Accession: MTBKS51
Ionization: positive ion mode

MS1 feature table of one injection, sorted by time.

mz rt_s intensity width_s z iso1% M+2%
585.486 988 1.5e2 9 - - -
467.412 988 1.4e2 4 - - -
367.299 988 1.1e2 47 - - -
650.636 988 1.0e2 5 - - -
697.574 988 8.7e1 10 - - -
429.317 988 8.3e1 6 - - -
681.564 988 7.7e1 6 - - -
542.550 988 5.6e1 15 - - -
803.613 988 5.2e1 8 - - -
923.735 988 3.8e1 5 - - -
517.433 988 1.6e2 11 - - -
560.490 988 1.5e2 6 - - -
632.582 988 1.5e2 7 - - -
540.535 988 1.3e2 17 - - -
583.480 988 1.2e2 5 - - -
466.408 988 1.2e2 5 - - -
664.644 988 9.7e1 5 - - -
476.400 988 9.5e1 9 - - -
462.387 988 8.5e1 10 - - -
371.272 988 6.7e1 7 - - -
353.280 988 6.5e1 18 - - -
711.603 988 6.4e1 6 - - -
740.632 988 6.2e1 5 - - -
486.376 988 6.0e1 6 - - -
508.463 989 1.6e2 14 - - -
438.377 989 1.5e2 12 - - -
569.463 989 1.3e2 6 - - -
512.501 989 1.1e2 9 - - -
581.478 989 1.0e2 4 - - -
596.599 989 9.6e1 3 - - -
640.549 989 9.6e1 6 - - -
394.336 989 7.2e1 4 - - -
704.689 989 4.7e1 5 - - -
549.495 989 1.6e2 3 - - -
594.583 989 1.5e2 4 1 47 -
521.467 989 1.5e2 3 - - -
589.506 989 1.5e2 3 - - -
539.511 989 1.2e2 15 - - -
627.525 989 1.2e2 8 - - -
687.572 989 1.0e2 5 - - -
540.420 989 8.5e1 3 - - -
716.555 989 7.6e1 8 - - -
378.294 989 4.6e1 6 - - -
753.618 989 3.7e1 4 - - -
479.419 990 1.7e2 12 - - -
602.534 990 1.6e2 4 - - -
574.518 990 1.3e2 8 - - -
433.345 990 1.2e2 10 - - -
530.435 990 1.2e2 18 - - -
790.591 990 1.0e2 14 - - -
464.400 990 9.9e1 6 - - -
567.555 990 9.1e1 4 - - -
516.432 990 8.9e1 5 - - -
355.293 990 8.8e1 10 - - -
474.374 990 7.6e1 10 - - -
751.546 990 7.0e1 7 - - -
638.651 990 6.6e1 6 - - -
733.567 990 5.9e1 4 - - -
391.294 990 1.7e2 6 - - -
542.417 990 1.6e2 3 - - -
659.531 990 1.5e2 4 - - -
597.506 990 1.5e2 3 - - -
685.540 990 1.4e2 5 - - -
492.430 990 1.3e2 3 - - -
793.561 990 1.3e2 9 1 61 -
595.497 990 1.1e2 4 - - -
526.524 990 9.8e1 32 - - -
436.369 990 9.6e1 8 - - -
712.608 990 8.6e1 9 - - -
422.360 990 8.4e1 11 - - -
630.476 990 8.2e1 6 - - -
539.414 990 7.0e1 10 - - -
417.310 990 6.1e1 3 - - -
102.090 990 5.7e1 6 - - -
881.643 990 5.2e1 4 - - -
604.563 991 1.5e2 5 - - -
509.462 991 1.4e2 8 - - -
541.435 991 1.3e2 7 - - -
746.567 991 1.2e2 14 - - -
684.577 991 1.1e2 11 - - -
713.585 991 6.4e1 3 - - -
509.371 991 5.5e1 6 - - -
507.335 991 4.8e1 4 - - -
454.375 991 1.7e2 8 - - -
617.515 991 1.7e2 4 - - -
789.605 991 1.6e2 9 1 55 -
579.543 991 1.4e2 6 - - -
501.403 991 1.4e2 10 - - -
705.518 991 1.2e2 3 - - -
686.544 991 1.2e2 5 - - -
758.595 991 8.2e1 5 - - -
427.381 991 7.2e1 14 - - -
402.288 991 6.3e1 15 - - -
753.605 991 6.1e1 4 - - -
765.513 991 5.8e1 7 - - -
760.578 991 4.5e1 9 - - -
284.290 991 4.4e1 3 - - -
642.537 992 1.2e2 5 - - -
380.316 992 9.9e1 48 - - -
669.559 992 9.2e1 8 - - -
758.581 992 9.2e1 4 - - -
497.377 992 8.0e1 8 - - -
674.501 992 5.7e1 7 - - -
284.294 992 5.5e1 5 - - -
749.541 992 1.5e2 5 1 50 -
467.416 992 1.4e2 5 - - -
728.602 992 8.7e1 5 - - -
500.402 992 8.2e1 13 - - -
397.335 992 7.9e1 13 - - -
409.350 992 7.7e1 6 - - -
468.397 993 1.7e2 6 - - -
548.488 993 1.6e2 4 - - -
634.606 993 1.6e2 3 - - -
555.448 993 1.6e2 8 - - -
453.397 993 1.3e2 12 - - -
674.635 993 9.1e1 6 - - -
679.590 993 8.3e1 4 - - -
711.592 993 7.8e1 8 - - -
408.351 993 7.1e1 10 - - -
601.505 993 1.7e2 4 - - -
533.457 993 1.7e2 5 - - -
527.422 993 1.7e2 10 - - -
469.297 993 1.5e2 5 - - -
598.508 993 1.3e2 3 - - -
610.517 993 1.0e2 7 - - -
462.380 993 8.4e1 5 - - -
429.306 993 8.3e1 5 - - -
689.527 993 7.8e1 3 - - -
710.596 993 6.6e1 3 - - -
481.334 993 4.9e1 6 - - -
877.671 993 4.3e1 14 - - -
485.264 993 4.1e1 4 - - -
493.424 994 1.6e2 4 - - -
705.509 994 1.4e2 5 - - -
532.460 994 1.4e2 8 - - -
415.297 994 9.6e1 10 - - -
411.354 994 9.5e1 11 - - -
699.572 994 9.5e1 7 - - -
273.166 994 8.3e1 8 - - -
417.309 994 6.5e1 4 - - -
431.328 994 6.4e1 8 - - -
663.461 994 5.8e1 3 - - -
352.297 994 4.6e1 15 - - -
591.528 994 1.7e2 4 - - -
577.510 994 1.6e2 4 - - -
599.489 994 1.4e2 4 - - -
714.577 994 1.2e2 8 1 63 -
684.557 994 1.2e2 3 - - -
641.531 994 1.2e2 19 - - -
643.532 994 1.1e2 9 - - -
502.404 994 9.2e1 14 - - -
464.404 994 8.7e1 3 - - -
474.381 994 7.4e1 6 - - -
291.251 994 5.5e1 11 - - -
413.373 994 4.8e1 6 - - -
395.324 994 4.6e1 5 - - -
587.484 995 1.6e2 6 - - -
559.463 995 1.6e2 12 - - -
618.580 995 1.4e2 8 - - -
667.555 995 9.2e1 7 - - -
469.428 995 7.7e1 4 - - -
497.361 995 5.0e1 5 - - -
470.298 995 4.7e1 3 - - -
615.501 995 1.7e2 9 - - -
670.557 995 1.5e2 10 - - -
616.468 995 1.1e2 7 - - -
490.412 995 1.1e2 9 - - -
677.460 995 6.0e1 4 - - -
513.514 995 3.7e1 3 - - -
631.532 996 1.4e2 7 - - -
512.405 996 1.4e2 16 - - -
735.448 996 9.1e1 5 - - -
389.280 996 8.9e1 35 - - -
680.598 996 7.7e1 4 - - -
747.563 996 7.0e1 4 - - -
484.476 996 6.2e1 4 - - -
626.535 996 1.6e2 26 - - -
533.466 996 1.4e2 8 - - -
453.401 996 1.3e2 6 - - -
634.593 997 1.6e2 5 - - -
602.527 997 1.5e2 4 - - -
498.390 997 1.3e2 3 - - -
439.387 997 1.3e2 19 - - -
627.514 997 1.3e2 5 - - -
673.570 997 1.1e2 10 - - -
699.586 997 1.0e2 5 - - -
725.603 997 7.4e1 11 - - -
775.598 997 3.4e1 4 - - -
621.556 997 1.5e2 8 - - -
659.533 997 1.5e2 7 - - -
584.490 997 1.4e2 8 - - -
582.485 997 1.3e2 9 - - -
488.391 997 9.2e1 17 - - -
429.312 997 8.1e1 15 - - -
638.535 997 7.2e1 5 - - -
291.247 997 4.3e1 4 - - -
345.240 997 3.9e1 7 - - -
635.563 998 1.5e2 5 - - -
588.517 998 1.4e2 6 - - -
424.363 998 1.3e2 12 - - -
